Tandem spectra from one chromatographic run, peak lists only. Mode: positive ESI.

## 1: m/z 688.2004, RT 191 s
[73.032,16] / [80.059,15] / [87.049,17] / [89.064,65] / [90.068,3] / [102.073,37] / [111.078,4] / [113.066,4] / [117.097,6] / [124.087,38] / [131.077,7] / [133.092,100] / [134.095,6] / [146.101,16] / [155.106,13] / [159.109,3] / [168.115,5] / [175.104,6] / [177.121,40] / [178.124,4] / [199.135,3] / [221.149,6]

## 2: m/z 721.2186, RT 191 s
[73.033,12] / [80.059,13] / [87.049,15] / [89.064,62] / [102.073,34] / [111.078,4] / [113.065,4] / [115.081,3] / [117.097,6] / [124.087,39] / [131.077,7] / [133.092,100] / [134.096,7] / [146.101,21] / [155.107,14] / [159.110,3] / [168.115,5] / [175.105,5] / [177.121,41] / [178.124,4] / [199.135,4] / [221.149,8]

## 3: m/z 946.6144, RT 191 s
[73.033,4] / [80.059,5] / [87.049,11] / [89.064,48] / [102.073,18] / [113.065,4] / [117.097,9] / [124.087,27] / [131.076,10] / [133.092,100] / [134.096,6] / [146.101,18] / [155.106,15] / [159.109,4] / [168.115,8] / [175.105,9] / [177.121,49] / [178.124,4] / [190.130,4] / [199.135,7] / [221.149,15] / [265.177,4]

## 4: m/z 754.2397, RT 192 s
[73.032,12] / [80.059,12] / [87.048,15] / [89.064,61] / [102.072,33] / [111.078,3] / [113.065,5] / [115.081,3] / [117.096,7] / [124.086,38] / [131.076,7] / [133.092,100] / [134.096,7] / [146.100,20] / [155.106,14] / [159.109,3] / [168.114,6] / [175.104,6] / [177.120,41] / [178.124,3] / [199.134,4] / [221.148,8]

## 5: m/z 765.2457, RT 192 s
[73.032,11] / [80.059,11] / [87.048,14] / [89.064,58] / [102.072,31] / [111.078,3] / [113.065,4] / [115.081,3] / [117.096,7] / [124.086,38] / [131.076,7] / [133.092,100] / [134.095,6] / [146.100,21] / [155.106,15] / [159.109,3] / [168.114,6] / [175.104,6] / [177.120,43] / [178.124,4] / [199.134,5] / [221.148,8]

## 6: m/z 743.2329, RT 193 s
[73.032,12] / [80.059,15] / [87.048,15] / [89.064,59] / [102.072,37] / [111.078,4] / [113.065,3] / [115.080,3] / [117.096,7] / [124.086,39] / [131.076,7] / [133.092,100] / [134.096,7] / [146.100,20] / [155.106,14] / [159.109,3] / [168.115,6] / [175.105,6] / [177.120,39] / [178.123,3] / [199.134,4] / [221.148,7]

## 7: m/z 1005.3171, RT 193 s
[80.059,5] / [87.048,13] / [89.064,44] / [102.072,17] / [113.065,5] / [117.096,9] / [124.086,24] / [131.076,9] / [133.092,100] / [134.095,6] / [146.100,18] / [155.106,15] / [159.109,5] / [168.115,9] / [175.104,9] / [177.120,53] / [178.123,4] / [190.129,4] / [199.134,7] / [219.132,4] / [221.148,14] / [265.176,5]

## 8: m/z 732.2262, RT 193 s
[73.032,12] / [80.059,13] / [87.048,14] / [89.064,65] / [90.067,3] / [102.072,36] / [111.078,4] / [113.065,4] / [117.096,6] / [124.086,41] / [131.076,8] / [133.092,100] / [134.096,6] / [146.100,24] / [155.106,15] / [159.108,4] / [168.114,7] / [175.104,6] / [177.120,41] / [178.123,5] / [199.135,3] / [221.149,7]

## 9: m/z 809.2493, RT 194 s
[73.030,9] / [80.056,10] / [87.046,15] / [89.061,58] / [102.069,30] / [111.075,3] / [113.061,5] / [115.077,3] / [117.093,8] / [124.082,37] / [131.072,8] / [133.088,100] / [134.091,7] / [146.096,21] / [155.101,16] / [159.104,4] / [168.109,8] / [175.099,7] / [177.114,46] / [178.118,4] / [199.128,5] / [221.141,10]

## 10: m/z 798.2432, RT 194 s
[73.030,9] / [80.056,11] / [87.046,16] / [89.061,58] / [102.069,32] / [113.061,5] / [115.077,3] / [117.093,7] / [124.082,38] / [131.072,8] / [133.088,100] / [134.091,6] / [146.096,22] / [155.101,16] / [159.104,3] / [168.109,8] / [175.098,7] / [177.115,45] / [178.118,3] / [199.128,5] / [221.141,9] / [265.168,3]

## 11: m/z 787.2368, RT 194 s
[73.030,10] / [80.056,11] / [87.046,15] / [89.061,54] / [90.065,3] / [102.069,32] / [111.074,3] / [113.061,4] / [117.093,7] / [124.082,37] / [131.072,8] / [133.088,100] / [134.091,6] / [146.096,21] / [155.101,15] / [159.104,4] / [168.109,7] / [175.098,7] / [177.114,42] / [178.118,4] / [199.128,4] / [221.141,8]

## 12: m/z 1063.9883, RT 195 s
[73.030,4] / [87.046,13] / [89.061,49] / [102.069,18] / [113.061,5] / [117.093,8] / [124.082,23] / [131.072,10] / [133.088,100] / [134.091,7] / [146.096,19] / [155.101,13] / [159.104,4] / [161.119,4] / [168.109,8] / [175.098,11] / [177.115,54] / [178.118,5] / [199.129,7] / [219.125,5] / [221.141,14] / [265.168,6]

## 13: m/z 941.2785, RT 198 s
[73.026,6] / [80.052,8] / [87.041,15] / [89.057,53] / [102.064,24] / [113.055,6] / [117.087,9] / [124.076,32] / [131.065,10] / [133.081,100] / [134.084,6] / [146.088,22] / [155.093,14] / [159.095,4] / [168.100,10] / [175.089,8] / [177.105,50] / [178.108,4] / [190.113,5] / [199.117,6] / [221.129,13] / [265.153,4]

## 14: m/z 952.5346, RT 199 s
[73.026,5] / [80.052,7] / [87.041,14] / [89.057,50] / [102.064,22] / [113.055,6] / [117.086,9] / [124.076,30] / [131.065,10] / [133.081,100] / [134.084,6] / [146.088,22] / [155.093,15] / [159.095,5] / [168.100,10] / [175.089,9] / [177.105,51] / [178.108,4] / [190.112,4] / [199.117,6] / [221.129,14] / [265.154,5]

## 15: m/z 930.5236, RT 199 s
[73.026,6] / [80.052,7] / [87.041,15] / [89.056,51] / [102.064,23] / [113.055,5] / [117.086,9] / [124.076,32] / [131.065,9] / [133.080,100] / [134.084,6] / [146.088,22] / [155.093,15] / [159.095,5] / [168.100,10] / [175.089,9] / [177.105,50] / [178.108,4] / [190.112,4] / [199.117,6] / [221.129,13] / [265.154,4]

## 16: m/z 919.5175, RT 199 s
[73.026,5] / [80.052,8] / [87.041,15] / [89.056,53] / [102.064,26] / [113.055,6] / [117.086,9] / [124.076,34] / [131.065,7] / [133.080,100] / [134.084,6] / [144.072,4] / [146.088,24] / [155.092,16] / [159.095,4] / [168.100,10] / [175.089,8] / [177.105,51] / [178.108,3] / [190.112,4] / [199.117,6] / [221.129,13]

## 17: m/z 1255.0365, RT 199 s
[87.041,14] / [89.056,48] / [102.063,9] / [113.055,6] / [117.086,10] / [124.076,14] / [131.065,12] / [133.081,100] / [134.084,7] / [146.088,14] / [155.092,7] / [159.095,5] / [161.111,4] / [166.083,4] / [168.100,7] / [175.089,12] / [177.105,55] / [190.112,5] / [199.117,5] / [219.113,6] / [221.129,16] / [265.153,7]

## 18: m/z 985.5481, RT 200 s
[73.026,6] / [80.051,6] / [87.041,15] / [89.056,51] / [102.063,21] / [113.055,6] / [117.086,9] / [124.075,29] / [131.064,10] / [133.080,100] / [134.083,6] / [144.070,5] / [146.087,21] / [155.092,13] / [166.082,5] / [168.099,11] / [175.088,9] / [177.104,54] / [190.111,5] / [199.116,7] / [221.128,15] / [265.152,6]

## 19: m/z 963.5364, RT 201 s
[73.026,5] / [80.051,7] / [87.040,15] / [89.056,49] / [102.063,23] / [113.054,7] / [117.086,9] / [124.075,32] / [131.065,12] / [133.080,100] / [134.083,7] / [144.070,5] / [146.087,22] / [155.092,14] / [166.082,4] / [168.099,8] / [175.089,8] / [177.104,47] / [190.111,5] / [199.116,7] / [221.128,13] / [265.152,4]

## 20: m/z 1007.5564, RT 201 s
[80.051,5] / [87.040,15] / [89.056,48] / [102.063,18] / [113.055,6] / [117.086,9] / [124.075,26] / [131.064,9] / [133.080,100] / [134.083,6] / [144.070,6] / [146.087,19] / [155.092,13] / [159.095,5] / [166.083,6] / [168.099,11] / [175.088,9] / [177.104,53] / [190.111,5] / [199.116,5] / [221.128,15] / [265.152,5]

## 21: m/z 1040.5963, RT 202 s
[87.042,14] / [89.058,50] / [102.065,18] / [113.056,7] / [117.088,10] / [124.077,24] / [131.067,10] / [133.082,100] / [134.086,6] / [144.073,7] / [146.090,18] / [155.095,10] / [159.098,5] / [166.086,7] / [168.103,11] / [175.091,9] / [177.108,51] / [188.098,5] / [190.115,5] / [199.120,5] / [221.133,15] / [265.158,6]

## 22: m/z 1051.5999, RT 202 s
[73.027,5] / [87.042,15] / [89.058,48] / [102.065,16] / [113.057,7] / [117.088,10] / [124.078,25] / [131.067,10] / [133.083,100] / [134.086,7] / [144.073,10] / [146.090,20] / [155.095,11] / [159.097,5] / [166.086,10] / [168.102,11] / [175.092,9] / [177.108,52] / [188.097,6] / [199.120,6] / [221.132,16] / [265.157,6]

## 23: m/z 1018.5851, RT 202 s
[80.053,5] / [87.042,15] / [89.058,49] / [102.065,17] / [113.057,5] / [117.088,11] / [124.077,25] / [131.067,10] / [133.082,100] / [134.086,7] / [144.073,8] / [146.090,20] / [155.095,11] / [159.097,5] / [166.086,9] / [168.102,10] / [175.092,10] / [177.107,52] / [188.098,6] / [199.120,6] / [221.132,15] / [265.158,6]

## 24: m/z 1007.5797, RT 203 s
[73.027,5] / [87.042,17] / [89.058,48] / [102.065,17] / [113.057,6] / [117.088,9] / [124.078,32] / [131.067,10] / [133.083,100] / [134.085,7] / [144.073,9] / [146.090,21] / [155.095,13] / [166.086,10] / [168.103,10] / [175.091,10] / [177.107,49] / [188.098,6] / [190.115,6] / [199.120,6] / [221.133,16] / [265.158,5]

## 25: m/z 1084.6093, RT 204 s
[87.042,14] / [89.057,44] / [102.065,13] / [117.088,9] / [124.077,19] / [131.066,10] / [133.082,100] / [134.085,7] / [144.072,15] / [146.090,16] / [155.095,8] / [159.097,6] / [166.085,13] / [168.102,10] / [175.091,10] / [177.107,57] / [188.098,10] / [210.110,7] / [221.131,16] / [232.122,6] / [265.156,7] / [1083.087,7]

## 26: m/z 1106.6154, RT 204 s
[87.041,13] / [89.057,50] / [102.065,15] / [113.056,7] / [117.087,10] / [124.077,19] / [131.066,10] / [133.082,100] / [134.085,7] / [144.073,15] / [146.089,15] / [155.094,10] / [159.096,7] / [166.084,14] / [168.101,10] / [175.091,10] / [177.107,56] / [188.098,12] / [210.110,6] / [221.131,16] / [232.122,6] / [265.157,6]

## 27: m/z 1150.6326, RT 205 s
[87.041,9] / [89.058,39] / [102.064,11] / [113.057,7] / [117.087,10] / [124.077,12] / [131.066,7] / [133.082,84] / [134.085,8] / [144.073,15] / [146.089,10] / [155.094,10] / [159.095,6] / [166.085,12] / [175.091,10] / [177.107,52] / [188.097,13] / [210.110,7] / [221.132,15] / [232.123,8] / [265.156,7] / [1150.622,100]

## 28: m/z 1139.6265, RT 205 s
[87.041,9] / [89.057,43] / [102.065,7] / [117.089,10] / [124.077,9] / [131.066,7] / [133.082,75] / [144.072,17] / [146.090,10] / [166.085,15] / [168.101,5] / [175.093,5] / [177.106,42] / [188.095,7] / [190.114,5] / [201.105,6] / [210.111,8] / [221.130,12] / [265.154,8] / [1132.596,5] / [1138.119,6] / [1139.616,100]

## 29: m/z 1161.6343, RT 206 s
[87.043,16] / [89.058,37] / [113.057,11] / [117.087,12] / [124.078,15] / [133.081,99] / [144.072,20] / [146.087,16] / [155.093,12] / [166.085,17] / [175.090,11] / [177.106,58] / [178.109,9] / [188.097,13] / [210.110,11] / [221.131,11] / [1158.636,9] / [1158.960,66] / [1159.291,99] / [1159.626,100] / [1159.963,72] / [1161.631,85]

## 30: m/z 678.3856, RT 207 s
[73.028,19] / [80.054,12] / [87.043,16] / [89.058,72] / [102.066,33] / [117.089,8] / [124.079,32] / [131.068,8] / [133.084,100] / [134.087,7] / [144.074,23] / [146.091,19] / [151.036,5] / [155.096,9] / [166.087,19] / [168.104,10] / [177.109,52] / [188.100,11] / [210.112,7] / [221.134,14] / [232.125,7] / [657.354,7]

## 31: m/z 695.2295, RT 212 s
[89.058,9] / [102.065,4] / [124.077,4] / [133.082,13] / [137.056,28] / [144.073,3] / [151.035,100] / [152.038,9] / [177.107,7] / [231.059,6] / [259.089,12] / [265.079,4] / [297.104,40] / [298.108,8] / [307.089,3] / [321.104,10] / [323.119,5] / [335.118,5] / [339.113,5] / [341.094,4] / [553.171,5] / [677.219,4]

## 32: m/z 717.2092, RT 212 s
[73.026,8] / [80.053,7] / [87.042,9] / [89.058,35] / [102.065,17] / [124.078,22] / [133.082,58] / [144.073,14] / [146.090,16] / [151.036,5] / [166.086,11] / [168.103,7] / [173.076,9] / [177.107,28] / [188.098,8] / [210.111,6] / [221.132,8] / [713.581,7] / [713.783,6] / [713.983,7] / [714.188,7] / [717.210,100]

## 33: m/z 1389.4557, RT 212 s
[137.056,25] / [151.035,100] / [152.037,12] / [186.072,7] / [259.088,14] / [297.105,43] / [298.108,9] / [321.104,13] / [417.124,10] / [525.175,7] / [541.165,17] / [543.189,11] / [553.173,21] / [554.175,11] / [571.180,10] / [677.220,55] / [678.218,29] / [679.231,8] / [695.227,65] / [696.232,32] / [697.240,8] / [717.205,15]

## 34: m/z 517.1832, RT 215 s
[73.028,4] / [80.054,3] / [89.060,11] / [102.067,5] / [124.080,4] / [133.085,11] / [151.038,100] / [152.042,11] / [177.111,4] / [241.085,4]

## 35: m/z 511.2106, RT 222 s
[73.030,23] / [80.055,18] / [89.060,100] / [102.068,36] / [124.081,25] / [133.085,90] / [137.061,57] / [144.077,18] / [151.039,14] / [165.092,16] / [166.089,20] / [177.112,48] / [233.074,16] / [241.080,23] / [303.102,31] / [309.110,23] / [317.118,34] / [321.110,17] / [335.127,34] / [349.142,17] / [383.119,15] / [401.124,17]

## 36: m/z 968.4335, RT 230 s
[89.060,3] / [124.080,2] / [133.087,5] / [147.045,4] / [151.040,2] / [177.111,3] / [396.180,14] / [397.188,6] / [410.195,4] / [465.239,6] / [466.240,3] / [467.255,3] / [613.294,3] / [670.347,2] / [816.376,3] / [820.377,5] / [821.387,3] / [822.396,100] / [823.398,51] / [824.403,11] / [825.409,4] / [968.431,18]

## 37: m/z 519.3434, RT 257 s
[81.045,2] / [85.029,3] / [95.059,2] / [95.084,2] / [123.056,51] / [124.058,3] / [141.066,56] / [142.070,5] / [417.311,2] / [441.309,9] / [442.314,3] / [459.322,74] / [460.325,23] / [461.326,4] / [501.335,5] / [502.334,2] / [517.352,2] / [519.343,100]

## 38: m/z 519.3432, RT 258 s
[81.044,2] / [85.029,4] / [89.061,2] / [95.060,2] / [121.101,3] / [123.056,75] / [124.059,5] / [141.066,66] / [142.070,3] / [417.310,3] / [441.312,11] / [442.319,4] / [459.322,84] / [460.327,26] / [461.330,4] / [501.333,5] / [519.343,100]

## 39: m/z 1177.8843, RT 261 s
[339.269,6] / [355.264,5] / [357.279,100] / [358.283,28] / [359.286,4] / [373.274,8] / [374.277,3] / [375.289,17] / [376.293,4] / [783.577,3] / [784.578,2] / [785.591,9] / [786.594,4]

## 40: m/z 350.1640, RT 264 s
[123.045,15] / [133.065,29] / [133.104,7] / [134.068,9] / [137.060,100] / [138.063,12] / [147.118,12] / [147.984,12] / [157.101,13] / [160.028,8] / [160.992,30] / [165.993,11] / [175.111,54] / [179.001,23] / [197.013,14] / [203.083,14] / [207.136,11] / [248.071,7] / [266.084,11] / [298.051,28] / [301.036,7] / [316.063,12]

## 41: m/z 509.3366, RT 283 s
[126.092,16] / [130.089,3] / [158.095,3] / [166.087,12] / [171.112,13] / [174.023,7] / [177.117,3] / [189.126,11] / [192.050,3] / [213.123,3] / [219.175,7] / [231.134,76] / [232.137,9] / [233.064,5] / [328.193,6] / [329.194,3] / [383.245,15] / [384.253,100] / [385.256,19] / [386.261,3] / [507.330,3] / [507.379,3]

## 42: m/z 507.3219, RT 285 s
[382.238,5] / [383.246,100] / [384.250,30] / [385.253,5] / [507.321,15]

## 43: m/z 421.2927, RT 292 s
[151.075,4] / [359.256,5] / [360.259,2] / [361.273,2] / [419.276,37] / [421.292,100]

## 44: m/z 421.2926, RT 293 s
[84.078,3] / [317.180,5] / [335.191,11] / [336.191,3] / [353.200,7] / [359.260,4] / [403.284,3] / [419.276,22] / [421.291,100]

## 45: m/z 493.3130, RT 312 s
[122.106,2] / [133.032,2] / [137.059,5] / [142.095,2] / [149.096,6] / [165.053,2] / [165.091,3] / [175.076,2] / [175.108,2] / [179.036,3] / [256.263,6] / [391.279,15] / [392.290,3] / [393.315,2] / [415.251,3] / [433.262,3] / [433.293,6] / [434.300,3] / [474.287,3] / [491.237,2] / [491.271,4] / [493.312,100]

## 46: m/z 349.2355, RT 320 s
[201.086,23] / [223.153,4] / [242.165,4] / [277.191,4] / [349.236,100]

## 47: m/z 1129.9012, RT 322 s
[135.117,3] / [149.134,3] / [163.149,3] / [169.122,3] / [177.163,3] / [191.181,2] / [195.139,3] / [205.195,2] / [209.153,3] / [223.170,3] / [249.187,3] / [263.201,3] / [323.273,6] / [341.285,13] / [342.288,5] / [359.295,100] / [360.299,25] / [361.303,4]

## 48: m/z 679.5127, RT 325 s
[87.045,3] / [89.060,5] / [102.068,4] / [117.092,2] / [124.080,3] / [133.086,16] / [144.079,5] / [146.096,4] / [166.091,5] / [177.114,7] / [188.105,5] / [199.097,2] / [221.138,2] / [350.244,2] / [351.251,100] / [352.255,20] / [353.260,3] / [665.357,2] / [677.385,2]

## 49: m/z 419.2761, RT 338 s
[125.021,2] / [137.060,100] / [138.063,7] / [149.096,3] / [151.075,4] / [163.078,4] / [165.092,16] / [166.095,2] / [175.110,2] / [177.091,7] / [191.105,5] / [203.106,6] / [205.121,4] / [207.101,6] / [217.119,5] / [317.242,3] / [357.233,2] / [359.255,3] / [417.336,3] / [419.276,68]

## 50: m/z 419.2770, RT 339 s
[95.086,5] / [109.100,3] / [137.060,95] / [138.065,9] / [149.097,5] / [151.075,4] / [163.074,3] / [165.090,14] / [177.093,9] / [189.092,3] / [191.107,10] / [203.106,4] / [204.115,4] / [207.103,6] / [217.037,3] / [317.246,4] / [321.210,4] / [357.230,3] / [359.258,5] / [417.253,4] / [417.333,3] / [419.276,100]

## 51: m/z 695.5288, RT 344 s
[87.044,2] / [89.060,11] / [102.069,4] / [124.081,4] / [133.088,13] / [144.077,6] / [146.094,4] / [166.090,6] / [177.113,9] / [188.105,3] / [197.120,2] / [269.248,3] / [307.266,16] / [308.268,3] / [356.250,3] / [359.258,100] / [360.262,28] / [361.267,2] / [692.415,5] / [693.483,15] / [693.900,2]

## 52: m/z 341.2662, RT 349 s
[67.055,19] / [79.054,28] / [81.070,53] / [83.086,11] / [91.055,32] / [93.070,59] / [95.086,94] / [97.101,13] / [105.070,31] / [107.085,51] / [109.102,42] / [119.086,24] / [121.101,73] / [123.117,16] / [133.101,39] / [135.117,54] / [147.117,29] / [149.132,19] / [161.133,25] / [175.148,17] / [269.303,14] / [341.266,100]

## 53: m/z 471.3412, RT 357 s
[165.088,6] / [213.087,7] / [321.277,25] / [469.324,5] / [471.339,100]

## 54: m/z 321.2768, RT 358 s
[67.055,39] / [69.070,15] / [79.054,42] / [81.033,23] / [81.070,82] / [87.044,27] / [91.054,54] / [93.069,48] / [95.049,21] / [95.085,100] / [105.069,33] / [107.085,38] / [109.101,44] / [113.059,27] / [119.085,34] / [121.100,32] / [131.084,24] / [133.101,33] / [135.116,26] / [147.116,20] / [161.132,17] / [321.277,53]

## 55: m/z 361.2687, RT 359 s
[95.085,2] / [98.975,31] / [99.978,2] / [102.967,2] / [109.100,4] / [115.006,2] / [116.986,7] / [123.115,2] / [135.113,2] / [159.111,4] / [168.117,7] / [169.964,2] / [177.121,6] / [189.121,15] / [190.122,3] / [198.125,17] / [199.129,3] / [207.131,3] / [294.313,27] / [295.316,3] / [321.274,2] / [361.268,100]

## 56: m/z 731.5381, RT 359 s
[89.059,10] / [133.085,14] / [144.077,7] / [166.089,7] / [173.959,12] / [177.111,13] / [283.262,35] / [284.267,6] / [309.278,8] / [332.178,15] / [361.269,17] / [362.188,68] / [363.192,19] / [375.248,28] / [376.253,10] / [377.263,100] / [378.267,21] / [391.243,58] / [392.248,12] / [393.205,34] / [394.209,15] / [395.207,24]

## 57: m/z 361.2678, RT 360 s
[81.069,2] / [93.069,1] / [95.085,2] / [98.974,22] / [102.968,3] / [109.100,2] / [116.986,4] / [159.112,3] / [168.115,3] / [177.121,3] / [186.122,1] / [189.120,10] / [190.124,1] / [191.116,1] / [198.125,12] / [199.127,2] / [294.313,16] / [295.318,2] / [321.279,1] / [335.224,1] / [358.760,2] / [361.268,100]

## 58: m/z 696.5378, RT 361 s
[189.120,3] / [198.125,6] / [358.260,24] / [358.761,12] / [359.263,3] / [361.268,100] / [362.272,16]

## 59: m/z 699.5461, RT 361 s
[189.120,3] / [198.125,7] / [358.259,16] / [358.761,8] / [359.263,2] / [361.268,100] / [362.271,25] / [363.277,4]

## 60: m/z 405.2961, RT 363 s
[123.079,3] / [150.066,3] / [151.074,100] / [152.077,10] / [177.089,2] / [191.105,11] / [192.109,2] / [205.120,4]

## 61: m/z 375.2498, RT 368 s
[95.084,5] / [105.069,6] / [121.065,10] / [169.013,4] / [189.009,4] / [335.188,4] / [337.200,7] / [375.248,100]

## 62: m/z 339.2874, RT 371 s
[67.054,21] / [69.071,9] / [79.054,19] / [81.071,53] / [83.084,7] / [91.055,7] / [93.070,23] / [95.086,88] / [96.092,6] / [97.102,10] / [98.977,12] / [105.069,7] / [107.086,16] / [109.101,34] / [121.102,22] / [122.104,6] / [123.118,7] / [135.118,20] / [137.131,10] / [148.120,6] / [149.132,11] / [339.286,100]

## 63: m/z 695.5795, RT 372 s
[89.060,3] / [124.081,2] / [133.085,5] / [144.078,3] / [166.089,2] / [177.112,2] / [309.277,4] / [339.288,77] / [340.290,19] / [341.294,2] / [375.251,40] / [376.254,39] / [377.262,10] / [379.282,100] / [380.285,25] / [381.288,3]
